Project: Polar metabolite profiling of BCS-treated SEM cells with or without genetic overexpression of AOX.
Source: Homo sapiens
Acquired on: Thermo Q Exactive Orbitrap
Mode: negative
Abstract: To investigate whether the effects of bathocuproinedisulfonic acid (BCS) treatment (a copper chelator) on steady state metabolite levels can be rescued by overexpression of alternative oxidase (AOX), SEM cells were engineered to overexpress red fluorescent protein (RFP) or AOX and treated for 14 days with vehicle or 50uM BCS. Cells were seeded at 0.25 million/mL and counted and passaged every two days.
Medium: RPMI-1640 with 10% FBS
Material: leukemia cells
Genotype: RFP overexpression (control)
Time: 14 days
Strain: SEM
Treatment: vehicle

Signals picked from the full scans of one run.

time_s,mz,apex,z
110,868.576,6.0e5,-
110,154.996,4.9e5,-
110,842.561,4.7e5,-
110,871.595,4.4e5,-
110,108.003,4.4e5,-
110,308.990,4.3e5,-
110,295.137,4.0e5,-
110,225.010,4.0e5,-
110,277.990,3.5e5,-
110,150.014,3.4e5,-
110,279.160,3.0e5,-
110,325.148,2.9e5,-
110,392.028,2.8e5,-
110,94.224,2.5e5,-
110,266.032,2.4e5,-
110,506.978,2.2e5,-
110,156.996,2.1e5,-
111,382.998,6.9e5,-
111,391.024,1.4e6,-
111,275.979,1.3e6,-
111,259.984,1.0e6,-
111,94.114,9.3e5,-
111,227.201,9.2e5,-
111,870.591,9.0e5,-
111,305.019,8.3e5,-
111,94.753,7.7e5,-
111,168.966,7.6e5,-
111,185.969,7.4e5,-
111,420.033,7.3e5,-
111,105.751,7.0e5,-
111,290.990,6.0e5,-
111,815.031,5.9e5,-
111,318.998,5.9e5,-
111,363.978,5.6e5,-
111,744.557,5.2e5,-
111,154.984,5.1e5,-
111,210.041,5.1e5,-
111,352.981,4.9e5,-
111,179.017,4.8e5,-
111,832.987,4.4e5,-
111,94.226,4.0e5,-
111,288.015,3.6e5,-
111,257.981,3.6e5,-
111,878.976,3.5e5,-
111,316.011,3.5e5,-
111,388.061,3.3e5,-
111,227.997,3.0e5,-
111,94.113,3.0e5,-
111,251.096,2.9e5,-
111,341.060,2.8e5,-
111,743.545,2.8e5,-
111,244.017,2.4e5,-
111,275.006,2.0e5,-
111,313.147,1.5e5,-
112,422.949,1.4e6,-
112,229.986,2.5e5,-
113,846.593,1.4e6,1
113,792.543,1.0e6,1
113,798.253,1.0e6,1
113,212.002,8.8e5,-
113,848.608,8.1e5,1
113,248.080,5.7e5,-
113,818.559,5.6e5,-
113,844.576,4.8e5,-
113,122.991,3.7e5,-
113,239.129,3.6e5,-
113,332.974,3.1e5,-
113,269.212,2.8e5,-
113,768.555,2.4e5,-
113,135.986,1.9e5,-
114,277.181,2.6e5,-
114,821.578,1.3e6,-
114,199.170,1.1e6,-
114,193.008,5.5e5,-
114,205.160,4.2e5,-
114,241.217,3.6e5,-
114,213.186,3.1e5,-
114,894.591,2.2e5,-
114,181.992,1.8e5,-
114,255.196,1.5e5,-
114,335.222,1.2e5,-
115,349.977,8.1e5,-
115,393.022,7.9e5,-
115,239.060,4.6e5,-
115,458.969,4.3e5,-
115,503.972,3.7e5,-
115,505.969,1.7e5,-
115,269.139,7.7e5,1
115,551.957,4.0e5,-
115,822.583,3.1e5,-
115,457.975,3.1e5,-
115,616.474,2.2e5,-
115,354.102,2.0e5,-
115,236.484,1.9e5,-
115,241.181,1.9e5,-
115,307.155,1.6e5,-
115,193.090,1.6e5,-
115,228.205,1.3e5,-
115,283.191,1.1e5,-
115,422.013,1.1e5,-
117,251.483,3.5e5,-
117,402.021,2.0e5,-
117,356.118,1.1e5,-
117,456.972,1.2e6,-
117,550.961,9.7e5,-
117,764.568,5.4e5,-
117,249.150,2.8e5,-
117,216.124,2.8e5,-
117,338.106,1.6e5,-
117,153.992,1.5e5,-
117,235.170,1.4e5,-
117,127.004,1.2e5,-
117,528.272,1.2e5,-
117,247.170,1.1e5,-
117,345.098,1.0e5,-
117,295.155,9.8e4,-
117,552.958,7.8e4,-
117,135.045,7.0e4,-
118,639.901,3.7e5,-
118,499.099,2.2e5,-
118,227.165,1.6e5,-
118,699.501,7.5e4,-
118,763.566,1.1e6,-
118,258.007,6.3e5,-
118,185.155,5.9e5,-
118,211.134,2.3e5,-
118,861.619,2.1e5,-
118,765.573,2.1e5,-
118,255.160,1.6e5,-
118,761.551,1.4e5,-
118,243.196,1.3e5,-
118,515.990,1.2e5,-
118,169.123,1.2e5,-
118,257.176,1.2e5,-
118,229.144,1.1e5,-
118,504.976,9.8e4,-
118,728.562,8.7e4,-
118,236.105,7.8e4,-
118,854.597,7.3e4,-
118,823.588,7.1e4,-
118,283.155,6.9e4,-
118,253.217,6.8e4,-
120,376.973,3.0e5,-
120,575.995,2.5e5,-
120,270.171,1.1e5,-
120,464.315,8.8e4,-
120,251.165,7.5e4,-
120,332.983,3.6e5,1
120,213.149,3.2e5,-
120,209.095,2.6e5,-
120,253.144,2.3e5,-
120,209.155,1.6e5,-
120,264.061,1.3e5,-
120,752.560,1.0e5,-
120,500.277,1.0e5,-
120,215.129,1.0e5,-
120,291.160,8.5e4,-
120,442.920,7.3e4,-
120,483.169,6.8e4,-
121,226.181,3.8e5,-
121,227.038,1.2e5,-
121,354.962,4.8e5,-
121,262.064,3.5e5,1
121,356.959,2.3e5,-
121,480.309,1.9e5,-
121,138.002,1.5e5,-
121,240.160,1.1e5,-
121,477.079,1.0e5,-
121,307.212,9.7e4,-
121,485.084,9.4e4,1
121,288.994,7.6e4,-
121,183.139,6.7e4,-
122,270.207,7.3e5,1
122,498.289,6.8e5,1
122,591.944,1.3e5,1
122,301.011,1.0e5,-
123,212.012,1.1e6,1
123,584.358,3.5e5,1
123,166.040,3.2e5,-
123,167.038,2.9e5,-
123,482.254,2.1e5,-
123,199.134,1.9e5,-
123,153.092,1.5e5,-
123,256.155,7.0e4,-
123,355.965,6.9e4,-
124,257.981,4.1e5,-
124,437.267,7.5e4,-
124,201.113,5.2e5,-
124,279.044,4.6e5,1
124,221.082,3.4e5,-
124,177.092,3.0e5,-
124,149.010,2.8e5,-
124,229.959,1.7e5,-
124,149.097,1.7e5,-
124,582.342,1.4e5,1
124,74.007,1.4e5,-
124,242.052,1.2e5,-
124,303.947,1.2e5,-
124,163.113,1.1e5,-
124,255.113,9.9e4,-
124,169.098,9.7e4,-
124,125.097,9.5e4,-
124,227.092,8.2e4,-
124,167.108,7.5e4,-
124,247.054,7.2e4,-
124,287.223,7.1e4,-
124,446.897,6.9e4,-
124,126.011,6.9e4,-
125,323.034,1.6e5,-
125,471.069,1.4e5,-
125,362.957,1.2e5,1
126,318.967,2.1e5,-
126,556.327,2.1e5,1
126,215.165,1.4e5,-
126,211.098,1.2e5,-
126,249.170,1.1e5,-
126,482.756,1.1e5,-
126,316.040,8.5e4,-
126,778.579,8.3e4,-
126,241.108,7.3e4,-
126,873.675,7.3e4,-
127,256.192,2.5e5,1
127,344.027,4.3e5,1
127,170.985,1.7e5,-
127,227.129,1.1e5,-
127,168.984,9.7e4,-
127,263.023,9.2e4,-
127,463.064,8.4e4,-
127,334.033,7.9e4,-
128,272.050,1.2e5,-
128,284.049,7.5e4,-
129,197.996,6.5e5,1
129,378.022,4.1e5,-
129,214.181,2.3e5,-
129,136.040,2.2e5,-
129,214.018,1.8e5,-
129,141.092,1.7e5,-
129,151.010,1.3e5,-
129,254.052,1.2e5,-
129,465.018,1.0e5,-
129,149.036,9.6e4,-
129,318.056,9.0e4,-
129,179.035,6.7e4,-
130,393.981,7.3e5,1
130,302.060,6.1e5,1
130,272.062,3.8e5,1
130,224.039,3.0e5,-
130,257.981,2.0e5,-
130,438.991,1.0e5,-
130,255.984,9.6e4,-
130,457.265,7.4e4,-
130,349.993,6.8e4,-
130,346.050,1.3e6,1
130,185.118,2.6e5,-
130,285.218,2.0e5,-
130,213.023,1.8e5,-
130,307.112,1.5e5,-
130,268.028,1.4e5,-
130,321.001,1.4e5,1
130,349.991,1.1e5,-
130,213.077,7.6e4,-
130,197.118,7.6e4,-
130,199.983,7.4e4,-
130,225.113,7.1e4,-
131,413.239,8.5e4,-
132,182.038,5.4e5,1
132,184.017,2.3e5,-
132,187.097,2.1e5,-
132,268.072,1.9e5,-
132,264.159,1.8e5,-
132,517.988,1.3e5,-
132,155.108,1.2e5,-
132,289.932,1.2e5,-
132,241.192,1.0e5,-
132,233.039,8.8e4,-
132,103.040,8.8e4,-
132,260.493,8.1e4,-
132,168.103,7.0e4,-
133,448.307,7.5e5,1
133,295.898,4.6e5,1
133,413.063,3.7e5,1
133,322.073,2.3e5,1
133,312.055,5.6e5,-
133,366.063,3.2e5,1
133,135.945,1.6e5,-
133,369.213,1.1e5,-
133,213.113,9.3e4,-
133,145.123,8.4e4,-
133,415.009,7.1e4,-
134,268.064,1.8e5,1
134,341.281,1.0e5,-
135,170.028,5.5e5,-
135,159.102,1.4e5,-
135,536.043,1.1e5,1
135,681.046,1.0e5,1
135,154.051,9.5e4,-
135,313.058,8.5e4,-
135,187.061,8.3e4,-
135,154.026,8.1e4,-
135,181.087,7.8e4,-
135,423.060,7.3e4,-
136,185.028,3.4e5,-
136,178.999,2.7e5,-
136,468.953,2.6e5,-
136,145.087,2.4e5,-
136,449.048,2.1e5,1
136,514.284,1.6e5,1
136,285.994,1.6e5,-
136,175.097,1.4e5,-
136,155.071,1.1e5,-
136,287.991,8.3e4,-
137,561.969,2.8e5,1
137,318.985,2.8e5,1
137,355.224,7.5e4,-
138,171.103,9.6e5,-
138,207.012,8.5e5,-
138,178.983,3.1e5,-
138,150.020,2.4e5,-
138,547.953,2.3e5,1
138,148.987,2.0e5,-
138,187.134,1.6e5,-
138,185.112,1.5e5,-
138,127.076,1.5e5,-
138,221.999,1.2e5,-
138,336.996,1.2e5,-
138,111.045,1.0e5,-
138,381.091,1.0e5,-
138,149.991,9.3e4,-
138,425.081,8.6e4,-
138,231.124,8.1e4,-
138,93.001,8.0e4,-
138,113.024,7.5e4,-
139,277.029,1.5e6,1
139,241.084,3.0e5,-
139,281.160,1.5e5,-
139,423.965,1.4e5,-
139,285.125,9.1e4,-
139,527.033,8.2e4,-
139,560.992,1.7e6,1
139,279.992,1.6e6,1
139,518.050,1.1e6,1
139,126.995,1.1e6,-
139,206.004,1.0e6,-
139,177.030,8.3e5,-
139,197.012,6.6e5,-
139,183.102,5.5e5,-
139,157.087,5.5e5,-
139,256.155,5.1e5,1
139,443.037,4.2e5,1
139,176.035,4.1e5,-
139,237.124,3.9e5,1
139,398.230,3.6e5,1
139,199.007,3.2e5,-
139,480.975,2.9e5,1
139,169.087,2.5e5,-
139,312.996,2.4e5,-
139,199.097,2.2e5,-
139,163.076,2.1e5,-
139,258.171,2.0e5,-
139,545.973,2.0e5,1
139,270.044,1.9e5,-
139,219.023,1.9e5,-
139,434.021,1.9e5,-
139,334.050,1.7e5,-
139,122.025,1.6e5,-
139,254.697,1.6e5,-
139,529.997,1.6e5,1
139,232.024,1.5e5,-
139,112.985,1.4e5,-
139,302.990,1.3e5,-
139,138.986,1.3e5,-
139,154.087,1.3e5,-
139,399.048,1.2e5,-
139,198.990,1.1e5,-
139,109.040,1.1e5,-
139,173.082,1.1e5,-
139,352.047,1.0e5,-
139,396.961,7.9e4,-
139,110.991,7.5e4,-
139,263.013,7.2e4,-
139,185.987,7.2e4,-
140,461.040,1.0e6,1
140,515.980,1.0e6,1
140,490.880,4.1e5,1
140,475.110,3.1e5,1
140,381.001,2.2e5,1
140,424.991,2.0e5,1
140,373.991,1.9e5,1
140,421.017,1.8e5,1
140,549.949,1.6e5,1
140,435.032,1.3e5,-
140,464.301,1.2e5,-
140,526.165,9.8e4,-
140,242.013,9.6e4,-
140,385.033,8.1e4,-
140,547.077,8.1e4,-
141,149.035,1.4e6,-
141,214.145,1.3e6,-
141,394.965,1.1e6,1
141,213.964,4.9e5,-
